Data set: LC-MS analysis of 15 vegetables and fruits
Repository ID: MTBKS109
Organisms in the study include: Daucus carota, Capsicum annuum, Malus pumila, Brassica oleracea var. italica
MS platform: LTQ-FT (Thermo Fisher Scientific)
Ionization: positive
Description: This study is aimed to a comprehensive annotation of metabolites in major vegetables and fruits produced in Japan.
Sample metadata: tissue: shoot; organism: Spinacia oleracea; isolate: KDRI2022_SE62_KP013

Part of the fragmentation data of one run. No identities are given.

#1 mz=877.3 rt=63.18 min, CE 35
{460.2, 4},
{474.2, 4},
{506.1, 4},
{579.3, 2},
{597.2, 75},
{629.2, 100},
{754.1, 5},
{791.2, 2},
{809.2, 8},
{827.2, 8},
{845.1, 58}

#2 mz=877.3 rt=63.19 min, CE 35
{460.1, 2},
{461.1, 4},
{474.2, 3},
{492.1, 3},
{493.3, 2},
{506.2, 3},
{507.3, 3},
{597.2, 39},
{598.2, 77},
{629.2, 52},
{630.2, 100},
{755.3, 3},
{809.4, 4},
{810.3, 10},
{828.0, 5},
{845.1, 17},
{846.3, 76}

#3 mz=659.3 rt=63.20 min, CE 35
{504.2, 7},
{536.1, 9},
{599.3, 2},
{609.2, 6},
{627.1, 100},
{641.2, 19}

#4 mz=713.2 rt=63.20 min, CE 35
{260.0, 8},
{299.0, 2},
{328.1, 5},
{331.1, 3},
{345.2, 2},
{346.2, 4},
{353.1, 10},
{361.1, 100}

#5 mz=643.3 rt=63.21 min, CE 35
{325.2, 3},
{490.0, 4},
{504.4, 2},
{520.4, 3},
{522.2, 3},
{593.1, 3},
{611.2, 100},
{625.3, 12}

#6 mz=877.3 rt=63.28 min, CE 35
{448.3, 2},
{460.2, 5},
{474.3, 4},
{506.2, 2},
{597.2, 72},
{629.2, 100},
{754.2, 4},
{809.2, 9},
{827.2, 6},
{845.1, 56}

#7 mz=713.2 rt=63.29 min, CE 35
{260.0, 7},
{328.1, 4},
{331.1, 4},
{346.2, 5},
{353.0, 11},
{361.1, 100}

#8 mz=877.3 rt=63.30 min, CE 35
{460.3, 6},
{461.1, 3},
{474.2, 3},
{475.2, 3},
{492.1, 2},
{493.0, 2},
{506.0, 4},
{507.2, 3},
{597.1, 38},
{598.3, 85},
{628.6, 5},
{629.3, 53},
{630.2, 100},
{723.3, 2},
{755.3, 5},
{809.1, 3},
{810.1, 9},
{827.1, 2},
{828.2, 4},
{845.3, 26},
{846.3, 72},
{860.2, 2}

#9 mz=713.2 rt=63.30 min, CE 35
{260.0, 7},
{261.1, 3},
{271.0, 2},
{299.0, 3},
{328.1, 3},
{331.1, 4},
{335.1, 3},
{345.2, 4},
{346.1, 4},
{353.1, 14},
{354.1, 4},
{361.1, 100},
{362.1, 43}

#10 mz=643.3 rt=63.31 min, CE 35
{325.2, 3},
{490.3, 4},
{520.2, 4},
{593.3, 4},
{611.1, 100},
{625.2, 11}

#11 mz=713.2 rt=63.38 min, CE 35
{260.0, 5},
{328.1, 3},
{331.0, 3},
{345.0, 3},
{346.1, 3},
{353.0, 10},
{361.1, 100}

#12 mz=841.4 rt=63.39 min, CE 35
{319.0, 12},
{417.5, 57},
{468.9, 22},
{470.3, 10},
{487.3, 34},
{550.3, 22},
{647.0, 13},
{651.6, 9},
{661.6, 21},
{665.1, 72},
{666.2, 29},
{676.5, 11},
{701.4, 23},
{750.9, 37},
{759.8, 13},
{778.4, 22},
{780.7, 17},
{804.5, 22},
{808.1, 18},
{822.8, 40},
{823.5, 100},
{825.5, 45}
